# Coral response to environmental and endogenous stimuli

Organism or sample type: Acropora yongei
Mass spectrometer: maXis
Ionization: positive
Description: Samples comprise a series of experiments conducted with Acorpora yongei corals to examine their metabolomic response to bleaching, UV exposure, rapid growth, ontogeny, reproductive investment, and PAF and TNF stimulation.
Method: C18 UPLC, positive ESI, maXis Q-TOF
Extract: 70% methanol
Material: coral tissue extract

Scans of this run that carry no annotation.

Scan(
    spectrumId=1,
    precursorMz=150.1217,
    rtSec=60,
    ms2=[(91.054,145),(119.079,89),(120.082,459),(134.095,585),(134.953,143),(135.103,999),(135.942,119),(136.105,313)]
)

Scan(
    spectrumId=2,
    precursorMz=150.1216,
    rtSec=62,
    ms2=[(90.982,60),(106.065,97),(116.930,61),(119.072,77),(120.078,306),(121.083,48),(134.095,550),(135.105,999),(136.112,117),(137.123,60)]
)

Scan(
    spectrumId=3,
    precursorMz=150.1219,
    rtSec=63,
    ms2=[(91.052,100),(103.055,95),(107.071,80),(108.089,82),(116.932,95),(119.072,102),(120.076,123),(121.081,55),(134.094,493),(135.102,999),(136.104,252),(148.111,99),(150.124,152)]
)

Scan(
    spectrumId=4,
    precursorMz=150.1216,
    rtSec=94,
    ms2=[(80.993,85),(93.065,132),(94.062,76),(105.054,79),(107.073,68),(110.086,72),(120.079,178),(121.100,64),(134.095,360),(134.941,76),(135.103,999),(136.107,143),(143.986,95),(150.125,130)]
)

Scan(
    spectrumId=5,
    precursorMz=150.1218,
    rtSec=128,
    ms2=[(91.052,61),(94.066,94),(95.082,75),(105.056,109),(105.075,71),(106.067,97),(115.052,75),(120.080,290),(122.095,108),(123.099,63),(134.097,810),(135.104,999),(136.106,335)]
)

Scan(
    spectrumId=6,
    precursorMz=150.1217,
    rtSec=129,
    ms2=[(91.981,90),(105.054,114),(106.063,100),(107.071,90),(108.077,130),(117.053,120),(119.072,118),(120.079,489),(121.085,134),(134.095,825),(134.941,114),(135.104,999),(136.106,110),(137.107,104)]
)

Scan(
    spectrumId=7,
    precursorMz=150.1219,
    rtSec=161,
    ms2=[(94.067,69),(94.085,84),(95.084,83),(105.058,62),(106.062,59),(108.076,70),(115.057,67),(117.068,90),(120.081,369),(122.086,76),(134.096,743),(135.045,87),(135.104,999),(136.108,69)]
)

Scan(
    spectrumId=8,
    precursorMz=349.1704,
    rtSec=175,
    ms2=[(101.953,890),(218.974,780),(257.110,575),(285.912,698),(308.923,999),(319.859,356),(331.933,698)]
)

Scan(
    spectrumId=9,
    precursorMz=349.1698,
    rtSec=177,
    ms2=[(109.066,999),(131.083,604),(158.967,740),(180.102,592),(189.039,716),(209.061,814),(214.034,580),(220.000,604),(231.930,678),(239.898,703),(259.923,999),(263.122,641),(268.009,654),(270.953,753)]
)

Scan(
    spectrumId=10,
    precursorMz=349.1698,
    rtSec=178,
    ms2=[(127.072,942),(145.094,599),(187.903,985),(193.916,728),(198.917,771),(214.920,757),(222.994,685),(232.934,671),(258.864,799),(263.977,657),(293.127,571),(313.205,642),(332.223,642),(333.203,999)]
)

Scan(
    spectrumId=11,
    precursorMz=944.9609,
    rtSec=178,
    ms2=[(215.124,767),(225.064,999),(266.074,782),(454.821,709),(527.932,622),(566.132,767),(572.014,579),(679.824,463),(708.292,651),(745.749,622),(747.903,550),(793.916,608),(848.660,709),(884.596,492)]
)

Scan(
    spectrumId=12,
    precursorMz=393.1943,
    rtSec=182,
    ms2=[(149.024,891),(167.064,702),(230.039,999),(236.954,716),(258.944,567),(272.915,648),(276.143,648),(276.887,769),(307.026,635),(312.855,608),(314.926,702),(336.389,837),(343.843,608),(391.189,999)]
)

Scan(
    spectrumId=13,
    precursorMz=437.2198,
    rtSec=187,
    ms2=[(173.002,457),(181.088,541),(222.899,577),(272.087,746),(272.997,577),(282.924,505),(300.823,999),(318.145,493),(336.933,505),(376.784,541),(384.862,577),(405.179,493),(409.835,686),(418.771,541)]
)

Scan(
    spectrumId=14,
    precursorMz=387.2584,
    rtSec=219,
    ms2=[(178.119,264),(179.121,228),(180.930,150),(187.033,139),(204.958,139),(205.130,999),(206.129,200),(219.091,164),(223.137,186),(229.071,142),(250.937,136),(263.913,241),(314.107,155),(334.880,166)]
)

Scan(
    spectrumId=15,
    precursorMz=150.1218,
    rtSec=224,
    ms2=[(91.056,47),(94.062,46),(105.062,39),(107.071,47),(107.088,45),(108.081,49),(108.989,39),(118.065,47),(120.082,187),(121.084,49),(122.097,42),(134.097,510),(135.104,999),(136.109,149)]
)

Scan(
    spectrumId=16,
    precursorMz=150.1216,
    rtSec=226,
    ms2=[(72.015,49),(91.056,66),(94.069,55),(100.953,65),(106.069,51),(107.071,73),(120.081,254),(121.079,76),(132.088,74),(133.089,50),(134.096,644),(135.104,999),(136.107,249),(137.106,51)]
)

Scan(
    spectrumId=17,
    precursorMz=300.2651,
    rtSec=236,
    ms2=[(109.990,169),(123.114,175),(127.079,187),(140.142,999),(141.146,292),(144.046,213),(185.133,181),(222.962,166),(236.161,166),(247.118,161),(263.057,166),(263.725,202),(264.237,166),(264.732,181)]
)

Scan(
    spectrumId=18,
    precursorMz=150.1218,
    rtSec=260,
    ms2=[(58.933,44),(91.050,49),(93.059,41),(105.071,39),(106.067,85),(107.076,36),(118.065,51),(120.079,200),(121.082,58),(134.096,434),(135.011,49),(135.104,999),(136.108,116),(148.109,72)]
)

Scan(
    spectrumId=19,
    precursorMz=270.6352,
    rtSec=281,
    ms2=[(91.056,215),(105.069,623),(107.086,999),(147.119,352),(173.001,329),(188.173,201),(189.100,204),(197.094,305),(215.120,318),(222.134,315),(244.127,798),(253.138,262),(255.142,201)]
)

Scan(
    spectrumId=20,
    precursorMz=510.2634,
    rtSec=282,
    ms2=[(119.085,219),(147.114,260),(225.157,281),(279.125,244),(294.113,425),(319.240,240),(337.249,343),(388.443,231),(406.194,293),(412.291,248),(456.244,999),(474.258,830),(481.757,244),(508.249,566)]
)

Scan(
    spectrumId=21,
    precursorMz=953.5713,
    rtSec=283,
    ms2=[(209.079,94),(294.940,72),(466.301,72),(482.347,70),(488.297,999),(489.304,330),(490.310,58),(512.279,70),(666.873,63),(680.224,82),(744.208,117),(821.946,82),(903.963,54),(931.569,59)]
)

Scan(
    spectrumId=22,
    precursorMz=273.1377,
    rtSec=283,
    ms2=[(113.985,511),(133.098,585),(136.067,449),(150.050,437),(181.094,500),(186.096,465),(198.082,568),(213.126,687),(231.138,511),(235.124,641),(236.122,902),(244.133,800),(253.132,999),(262.151,477)]
)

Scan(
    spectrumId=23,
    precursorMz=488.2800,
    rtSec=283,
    ms2=[(185.085,225),(227.136,208),(239.055,254),(247.109,212),(313.213,225),(402.205,262),(407.981,237),(413.265,999),(414.265,645),(434.856,221),(454.275,271),(469.238,204),(470.281,707),(471.293,408)]
)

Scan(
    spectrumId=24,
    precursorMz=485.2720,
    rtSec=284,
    ms2=[(107.969,838),(169.082,749),(237.105,808),(256.890,999),(262.922,808),(304.181,838),(327.121,705),(330.912,720),(351.238,720),(351.877,838),(425.224,749),(430.286,779),(441.873,720),(485.274,779)]
)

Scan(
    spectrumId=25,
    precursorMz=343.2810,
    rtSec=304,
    ms2=[(123.117,197),(171.112,176),(175.013,270),(184.955,256),(188.911,207),(196.857,166),(205.149,149),(215.863,149),(234.019,183),(240.232,999),(241.234,363),(290.917,145),(293.165,159),(331.215,228)]
)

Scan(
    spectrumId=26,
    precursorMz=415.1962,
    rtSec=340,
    ms2=[(99.044,104),(103.055,119),(107.090,128),(119.086,999),(120.091,343),(133.066,117),(135.011,122),(135.078,106),(146.961,104),(159.035,161),(205.067,135),(243.982,135),(294.937,119),(303.124,115)]
)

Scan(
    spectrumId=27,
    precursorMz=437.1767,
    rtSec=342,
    ms2=[(133.103,999),(184.885,872),(227.052,732),(237.123,845),(250.938,704),(288.874,760),(301.999,830),(306.163,689),(313.164,689),(333.161,760),(340.928,718),(348.852,802),(421.318,830),(435.172,901)]
)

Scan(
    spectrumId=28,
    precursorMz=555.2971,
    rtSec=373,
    ms2=[(123.084,47),(195.118,46),(216.912,43),(233.092,238),(234.089,57),(251.103,46),(288.164,46),(289.154,999),(290.159,142),(291.202,48),(307.162,210),(330.175,46),(513.330,53),(553.116,49)]
)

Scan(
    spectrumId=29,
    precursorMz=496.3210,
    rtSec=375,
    ms2=[(104.107,390),(154.124,54),(158.045,79),(184.073,999),(185.079,112),(313.271,89),(314.277,85),(333.026,69),(385.265,73),(400.065,68),(417.210,60),(448.883,61),(456.245,63),(478.329,77)]
)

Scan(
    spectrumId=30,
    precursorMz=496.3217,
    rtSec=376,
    ms2=[(104.105,267),(125.001,138),(179.101,145),(184.074,999),(185.078,160),(186.077,126),(189.089,131),(193.152,126),(248.924,129),(258.129,153),(320.980,153),(330.915,129),(421.239,121),(439.107,121)]
)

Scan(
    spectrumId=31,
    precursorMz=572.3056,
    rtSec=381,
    ms2=[(104.107,452),(135.000,185),(158.962,176),(282.142,173),(318.234,210),(388.142,179),(423.223,173),(445.268,999),(446.274,386),(486.123,185),(488.227,192),(504.340,484),(505.353,267),(513.307,151)]
)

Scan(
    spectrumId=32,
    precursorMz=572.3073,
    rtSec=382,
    ms2=[(90.976,167),(104.106,328),(105.130,152),(158.957,158),(231.248,186),(232.970,161),(258.980,164),(384.144,176),(389.306,294),(422.842,164),(423.228,167),(445.271,999),(446.269,285),(504.339,402)]
)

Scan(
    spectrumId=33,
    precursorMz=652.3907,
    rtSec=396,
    ms2=[(158.972,107),(184.044,99),(184.073,999),(185.079,227),(219.104,107),(262.912,97),(273.112,99),(371.223,140),(464.359,182),(469.350,116),(478.844,120),(498.846,136),(567.283,149),(650.392,324)]
)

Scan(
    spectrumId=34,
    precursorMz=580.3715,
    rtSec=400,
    ms2=[(158.966,175),(184.073,999),(220.934,188),(225.068,242),(229.756,158),(243.939,289),(247.241,155),(255.094,151),(356.908,303),(384.815,165),(480.326,192),(482.378,192),(511.261,182),(520.819,198)]
)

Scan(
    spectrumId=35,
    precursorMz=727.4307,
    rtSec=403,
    ms2=[(107.976,633),(133.083,767),(184.071,779),(207.021,609),(214.847,840),(368.903,621),(429.895,585),(449.195,645),(465.203,633),(537.349,999),(544.872,743),(636.771,645),(683.348,633),(685.384,609)]
)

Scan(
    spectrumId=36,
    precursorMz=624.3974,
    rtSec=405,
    ms2=[(129.987,78),(184.072,999),(185.073,137),(200.952,75),(278.889,96),(282.884,82),(309.193,86),(328.819,95),(424.247,111),(489.238,75),(526.288,80),(560.366,80),(562.289,75),(562.327,76)]
)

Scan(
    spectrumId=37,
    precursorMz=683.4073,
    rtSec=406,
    ms2=[(107.967,881),(163.124,762),(184.079,736),(227.799,973),(270.308,723),(271.139,697),(301.145,710),(351.899,999),(428.282,723),(450.110,881),(483.296,749),(524.513,776),(681.357,723),(681.471,710)]
)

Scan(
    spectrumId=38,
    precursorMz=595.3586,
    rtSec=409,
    ms2=[(114.056,630),(184.072,999),(193.084,587),(262.919,554),(315.210,738),(319.224,695),(324.889,532),(331.231,565),(407.323,489),(413.143,608),(510.601,565),(530.355,543),(565.367,511),(566.242,500)]
)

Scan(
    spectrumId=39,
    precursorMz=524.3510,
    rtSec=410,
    ms2=[(104.105,278),(108.021,103),(109.068,118),(125.097,114),(135.087,110),(173.028,103),(184.074,999),(186.080,137),(242.033,129),(249.164,137),(258.124,114),(270.311,107),(341.301,225),(484.181,114)]
)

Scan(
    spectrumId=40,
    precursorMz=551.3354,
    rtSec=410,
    ms2=[(143.088,765),(185.079,714),(273.323,675),(279.165,584),(285.932,662),(287.158,584),(301.149,739),(350.884,856),(365.148,999),(376.140,805),(378.908,623),(502.369,597),(511.307,869),(533.407,805)]
)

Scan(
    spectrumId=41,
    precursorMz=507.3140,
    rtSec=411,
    ms2=[(104.109,999),(185.074,441),(228.138,450),(262.925,477),(293.138,432),(309.896,423),(319.236,495),(327.326,432),(372.174,450),(395.175,450),(407.241,486),(418.259,459),(469.328,531),(505.384,522)]
)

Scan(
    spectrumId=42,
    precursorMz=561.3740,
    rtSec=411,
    ms2=[(109.068,457),(184.079,532),(220.937,999),(275.165,448),(295.124,607),(303.130,439),(305.167,448),(316.203,485),(328.891,485),(365.014,429),(483.178,663),(540.790,448),(543.348,476),(559.347,429)]
)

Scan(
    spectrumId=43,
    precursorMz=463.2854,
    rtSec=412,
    ms2=[(111.043,705),(208.150,692),(210.973,999),(213.164,884),(224.098,564),(245.189,628),(264.262,820),(291.161,525),(363.195,551),(365.151,576),(383.169,576),(442.487,564),(461.202,538),(461.313,602)]
)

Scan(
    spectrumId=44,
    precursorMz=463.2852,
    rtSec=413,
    ms2=[(107.967,999),(111.034,586),(133.068,480),(142.058,461),(155.064,538),(175.943,500),(186.088,586),(195.096,519),(208.001,586),(228.936,519),(261.117,710),(367.047,471),(377.190,854),(391.213,547)]
)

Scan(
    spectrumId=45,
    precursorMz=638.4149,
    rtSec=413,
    ms2=[(142.935,220),(184.070,999),(185.082,214),(194.935,204),(226.949,177),(227.958,174),(262.915,177),(288.914,224),(307.051,187),(363.146,170),(463.375,200),(505.325,180),(604.345,170),(636.443,217)]
)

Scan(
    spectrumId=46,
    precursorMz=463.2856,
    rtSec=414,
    ms2=[(95.090,840),(141.060,710),(188.919,869),(189.097,840),(295.005,840),(303.093,999),(317.000,623),(371.220,695),(380.118,623),(405.160,768),(420.167,638),(446.916,681),(461.361,652),(461.408,840)]
)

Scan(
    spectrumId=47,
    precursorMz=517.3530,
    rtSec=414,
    ms2=[(109.101,711),(161.054,999),(219.104,830),(276.094,830),(314.931,915),(319.162,694),(324.894,932),(376.225,847),(421.306,915),(432.304,745),(459.311,915),(467.365,915),(473.312,728),(479.437,949)]
)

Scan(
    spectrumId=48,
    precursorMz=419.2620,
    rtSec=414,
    ms2=[(112.058,611),(113.053,541),(144.085,623),(206.926,646),(208.070,775),(224.937,670),(235.090,658),(240.087,564),(249.097,682),(256.049,787),(293.136,564),(317.156,588),(321.145,999),(334.888,576)]
)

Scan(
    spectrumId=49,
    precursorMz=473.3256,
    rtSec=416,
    ms2=[(135.007,763),(201.026,680),(207.067,957),(225.116,999),(236.915,708),(262.251,735),(275.163,638),(279.265,708),(315.662,944),(355.140,763),(387.256,624),(407.174,638),(426.177,847),(435.297,638)]
)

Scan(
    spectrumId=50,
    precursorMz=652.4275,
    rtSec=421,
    ms2=[(124.999,144),(169.085,167),(184.072,999),(185.069,167),(185.089,160),(186.072,178),(221.114,141),(237.114,152),(242.132,173),(336.226,194),(347.251,167),(368.200,165),(417.255,144),(650.442,144)]
)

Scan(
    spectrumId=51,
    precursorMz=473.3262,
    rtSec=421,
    ms2=[(197.111,460),(217.123,698),(237.224,999),(253.875,571),(267.114,650),(316.886,650),(326.157,539),(329.122,729),(335.132,698),(343.099,729),(343.221,777),(347.147,523),(397.247,745),(471.409,983)]
)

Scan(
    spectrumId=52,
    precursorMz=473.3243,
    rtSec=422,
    ms2=[(149.128,725),(155.037,677),(202.059,709),(238.931,757),(272.948,709),(283.165,677),(292.892,837),(315.153,934),(333.167,999),(340.913,773),(361.165,951),(411.247,677),(423.174,741),(455.318,837)]
)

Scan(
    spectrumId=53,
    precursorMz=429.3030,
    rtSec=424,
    ms2=[(123.082,589),(135.119,666),(140.960,820),(153.091,653),(195.118,615),(245.045,564),(277.040,666),(288.924,487),(297.151,564),(336.229,487),(346.246,640),(382.371,999),(405.215,525),(427.290,717)]
)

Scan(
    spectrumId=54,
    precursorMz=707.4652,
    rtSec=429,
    ms2=[(105.073,999),(184.071,760),(226.960,865),(265.273,775),(280.243,790),(332.939,969),(419.869,730),(421.208,715),(427.073,760),(435.309,850),(511.006,879),(620.252,656),(642.394,656),(646.860,760)]
)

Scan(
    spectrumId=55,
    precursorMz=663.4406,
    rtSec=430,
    ms2=[(111.081,233),(184.070,999),(236.918,237),(245.015,233),(264.279,292),(339.111,246),(353.918,269),(358.172,210),(441.216,283),(450.850,265),(464.860,251),(524.823,233),(547.299,237),(607.858,251)]
)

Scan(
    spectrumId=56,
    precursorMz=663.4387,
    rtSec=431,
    ms2=[(104.102,161),(184.019,207),(184.072,999),(340.116,220),(345.229,155),(366.876,148),(405.176,192),(406.162,158),(407.157,148),(430.236,179),(489.256,173),(607.259,142),(659.406,152),(661.477,142)]
)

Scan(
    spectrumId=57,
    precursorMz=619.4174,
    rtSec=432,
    ms2=[(184.071,999),(193.117,512),(220.940,478),(235.096,445),(262.930,445),(290.147,445),(338.192,462),(349.165,462),(351.250,487),(394.306,445),(463.064,478),(487.862,512),(507.189,478),(532.167,588)]
)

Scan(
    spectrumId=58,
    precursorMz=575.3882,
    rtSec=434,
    ms2=[(150.051,898),(158.968,768),(161.148,927),(220.940,782),(249.161,869),(259.240,739),(280.014,826),(288.924,811),(289.159,999),(291.227,695),(306.132,782),(356.920,724),(431.341,681),(454.331,768)]
)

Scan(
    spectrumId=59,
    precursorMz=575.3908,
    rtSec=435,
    ms2=[(95.086,972),(133.023,807),(263.168,999),(285.018,752),(289.142,588),(295.149,725),(309.203,588),(349.157,657),(350.896,684),(361.272,739),(369.313,630),(497.235,725),(517.388,698),(557.337,643)]
)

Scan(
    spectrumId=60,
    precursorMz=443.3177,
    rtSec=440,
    ms2=[(95.087,643),(97.099,564),(107.050,505),(116.068,683),(123.079,594),(125.980,594),(137.057,613),(184.075,633),(195.040,554),(215.092,663),(222.091,643),(253.139,624),(304.889,574),(331.111,999)]
)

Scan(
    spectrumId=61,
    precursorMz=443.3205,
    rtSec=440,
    ms2=[(151.149,999),(153.123,556),(157.103,594),(159.119,509),(171.000,518),(175.115,565),(189.165,801),(201.124,575),(213.121,537),(272.071,518),(312.238,565),(320.913,594),(389.310,782),(427.269,584)]
)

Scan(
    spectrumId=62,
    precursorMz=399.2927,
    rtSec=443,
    ms2=[(108.093,696),(115.076,908),(117.057,605),(133.062,696),(143.064,923),(149.130,999),(176.115,787),(194.938,621),(217.104,863),(223.905,772),(287.115,560),(296.295,772),(308.123,514),(341.152,863)]
)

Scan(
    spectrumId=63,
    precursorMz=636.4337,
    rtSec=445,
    ms2=[(184.071,999),(185.077,205),(193.116,152),(205.115,141),(226.948,250),(245.997,146),(261.105,141),(311.257,149),(328.945,155),(364.904,144),(403.147,163),(419.310,139),(523.802,160),(633.492,170)]
)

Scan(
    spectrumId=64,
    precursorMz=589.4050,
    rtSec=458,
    ms2=[(168.041,999),(218.106,644),(272.173,644),(300.941,661),(322.212,745),(334.269,694),(334.298,948),(363.241,847),(368.193,796),(378.328,779),(420.228,694),(457.253,863),(474.846,999),(562.196,661)]
)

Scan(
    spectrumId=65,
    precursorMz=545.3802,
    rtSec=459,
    ms2=[(107.967,758),(113.093,758),(173.083,674),(197.948,529),(209.085,746),(217.921,674),(289.148,590),(292.896,566),(307.184,878),(323.178,999),(395.473,758),(459.324,529),(480.353,686),(524.368,686)]
)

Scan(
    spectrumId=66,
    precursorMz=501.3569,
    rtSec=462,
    ms2=[(97.099,770),(158.967,783),(179.069,716),(194.091,608),(212.946,567),(217.008,702),(226.948,621),(238.003,716),(256.112,661),(267.127,999),(278.885,608),(373.339,796),(389.821,648),(435.225,743)]
)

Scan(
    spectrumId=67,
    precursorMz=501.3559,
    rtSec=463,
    ms2=[(158.965,590),(172.056,742),(253.064,803),(256.913,681),(262.922,681),(266.903,590),(363.913,908),(371.151,606),(387.213,742),(406.135,999),(443.167,636),(443.272,651),(445.227,515),(483.144,666)]
)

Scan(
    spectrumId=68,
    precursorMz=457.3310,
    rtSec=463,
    ms2=[(124.040,999),(155.065,772),(179.022,908),(179.110,742),(183.068,666),(197.111,787),(264.273,681),(283.109,681),(295.205,984),(313.205,697),(319.183,787),(334.317,651),(367.189,666),(416.284,772)]
)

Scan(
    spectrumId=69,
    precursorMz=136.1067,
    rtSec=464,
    ms2=[(103.053,154),(105.055,102),(106.067,124),(117.061,106),(118.067,150),(119.075,154),(120.081,485),(121.087,999),(122.090,108),(134.092,104),(136.110,158)]
)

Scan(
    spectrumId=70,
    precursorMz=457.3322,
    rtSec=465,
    ms2=[(142.950,845),(175.150,732),(182.000,760),(199.024,957),(203.108,901),(207.064,704),(219.104,675),(220.928,675),(274.219,549),(295.195,999),(305.912,591),(315.189,633),(373.170,887),(455.260,661)]
)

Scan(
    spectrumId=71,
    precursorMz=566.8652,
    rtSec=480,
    ms2=[(158.967,231),(226.949,999),(226.980,219),(228.954,204),(252.058,212),(269.144,215),(293.915,219),(294.940,204),(319.709,282),(434.880,266),(439.207,184),(480.330,208),(507.345,184),(565.329,431)]
)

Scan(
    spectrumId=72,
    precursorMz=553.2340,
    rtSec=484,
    ms2=[(140.960,610),(163.076,526),(187.075,515),(200.952,904),(207.138,641),(226.950,999),(262.919,999),(419.181,578),(420.310,599),(464.813,704),(468.704,957),(511.429,536),(538.365,505),(551.363,589)]
)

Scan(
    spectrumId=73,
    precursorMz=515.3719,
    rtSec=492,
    ms2=[(123.046,761),(157.096,504),(219.065,568),(219.103,486),(225.103,605),(226.949,999),(242.925,495),(255.081,825),(271.087,495),(273.040,458),(298.986,596),(309.119,541),(309.150,449),(513.328,513)]
)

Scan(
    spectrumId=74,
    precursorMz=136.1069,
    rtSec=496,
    ms2=[(91.052,210),(104.049,122),(105.055,122),(105.071,120),(106.068,167),(107.072,181),(108.073,104),(117.059,142),(120.081,638),(121.089,999),(122.091,122),(134.093,156)]
)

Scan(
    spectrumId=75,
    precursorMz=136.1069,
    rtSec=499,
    ms2=[(85.042,131),(91.055,135),(93.068,92),(95.090,111),(106.065,247),(107.072,152),(118.063,87),(119.071,155),(120.082,777),(121.088,999),(122.090,295),(132.081,97),(134.094,331)]
)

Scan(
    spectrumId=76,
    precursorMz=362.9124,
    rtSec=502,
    ms2=[(66.940,373),(107.088,379),(158.962,999),(161.059,240),(165.057,386),(203.133,393),(226.951,333),(292.090,346),(306.254,206),(307.247,300),(346.325,246),(360.270,346),(361.254,246),(361.310,286)]
)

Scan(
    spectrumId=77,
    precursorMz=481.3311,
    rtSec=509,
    ms2=[(152.039,756),(152.142,675),(154.095,729),(165.093,999),(181.092,958),(187.040,675),(192.076,783),(203.043,932),(236.098,689),(350.975,864),(359.112,756),(377.304,783),(399.163,675),(463.347,783)]
)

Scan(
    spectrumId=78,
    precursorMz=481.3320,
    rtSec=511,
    ms2=[(109.062,999),(179.075,749),(193.084,733),(205.090,733),(206.143,933),(221.079,716),(262.922,866),(294.131,733),(361.242,866),(462.281,800),(463.340,866),(464.556,749),(465.513,716),(479.346,749)]
)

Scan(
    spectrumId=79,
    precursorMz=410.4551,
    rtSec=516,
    ms2=[(114.094,658),(129.073,670),(150.126,743),(173.094,658),(186.213,536),(187.225,597),(200.964,804),(211.029,524),(214.262,694),(229.159,743),(242.288,548),(270.302,585),(293.139,999),(341.244,524)]
)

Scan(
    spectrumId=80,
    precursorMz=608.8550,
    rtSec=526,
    ms2=[(149.099,413),(184.077,175),(191.104,172),(200.952,999),(201.012,166),(225.039,202),(277.141,184),(389.186,166),(409.258,190),(419.295,166),(423.302,172),(471.268,175),(541.353,170),(576.371,196)]
)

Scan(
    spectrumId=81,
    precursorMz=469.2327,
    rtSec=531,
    ms2=[(133.064,103),(133.098,79),(158.960,73),(161.059,105),(189.089,75),(193.086,64),(200.958,61),(305.245,68),(401.263,999),(401.388,102),(402.266,200),(403.267,72),(405.320,79),(425.297,64)]
)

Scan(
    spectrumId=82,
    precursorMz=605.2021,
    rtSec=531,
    ms2=[(174.950,118),(200.947,323),(226.951,275),(233.113,122),(336.930,151),(393.196,120),(401.263,999),(402.268,168),(403.263,118),(534.367,118),(535.391,118),(543.388,177),(549.386,133),(602.416,127)]
)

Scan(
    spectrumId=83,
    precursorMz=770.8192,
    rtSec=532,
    ms2=[(124.999,182),(158.962,167),(184.074,279),(226.954,999),(234.901,140),(362.923,222),(365.924,145),(406.833,137),(430.906,197),(430.922,179),(706.489,147),(710.515,187),(727.866,137),(752.583,142)]
)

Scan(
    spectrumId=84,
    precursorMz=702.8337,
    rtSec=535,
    ms2=[(158.961,289),(197.981,176),(226.951,999),(228.951,151),(234.077,166),(292.923,161),(294.938,312),(315.113,176),(362.924,304),(375.337,176),(443.287,156),(528.412,151),(631.417,227),(699.406,166)]
)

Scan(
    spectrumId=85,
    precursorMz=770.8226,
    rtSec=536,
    ms2=[(184.073,203),(191.103,194),(226.950,999),(294.932,190),(362.930,384),(428.888,203),(430.918,197),(446.920,219),(487.664,162),(501.339,181),(592.719,190),(602.849,178),(707.383,194),(768.595,244)]
)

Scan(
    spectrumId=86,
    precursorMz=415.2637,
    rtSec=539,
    ms2=[(109.070,734),(111.076,471),(143.071,631),(146.960,563),(150.130,999),(151.132,516),(171.065,551),(191.032,631),(215.066,574),(215.142,631),(253.195,551),(272.915,827),(287.239,494),(349.279,505)]
)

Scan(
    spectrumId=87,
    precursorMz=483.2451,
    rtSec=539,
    ms2=[(142.950,67),(168.067,123),(191.023,77),(239.101,64),(240.056,61),(295.114,88),(325.213,71),(345.222,64),(415.278,999),(416.277,445),(417.285,76),(441.342,85),(445.339,77),(481.385,84)]
)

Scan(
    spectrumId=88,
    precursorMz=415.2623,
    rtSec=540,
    ms2=[(125.058,585),(137.058,355),(143.067,972),(144.862,269),(150.126,729),(153.049,381),(191.028,999),(192.037,223),(207.066,335),(236.045,243),(297.275,217),(299.723,177),(409.212,204),(413.328,361)]
)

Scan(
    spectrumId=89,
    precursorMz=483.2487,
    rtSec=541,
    ms2=[(147.081,185),(149.060,134),(158.957,134),(186.063,140),(221.153,125),(237.129,185),(280.889,155),(289.243,134),(413.263,137),(415.276,999),(415.366,112),(416.277,540),(417.279,134),(439.303,152)]
)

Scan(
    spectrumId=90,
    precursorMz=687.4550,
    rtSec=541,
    ms2=[(239.085,438),(261.108,438),(263.080,512),(301.093,487),(319.111,413),(345.126,438),(356.190,413),(363.267,487),(378.835,504),(415.276,999),(415.837,404),(536.887,454),(617.387,429),(619.299,454)]
)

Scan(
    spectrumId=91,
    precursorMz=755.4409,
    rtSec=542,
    ms2=[(191.984,140),(200.951,109),(208.001,115),(226.952,243),(246.093,121),(329.233,111),(415.270,197),(415.295,127),(470.324,109),(687.479,999),(688.485,465),(688.798,125),(689.483,218),(725.402,111)]
)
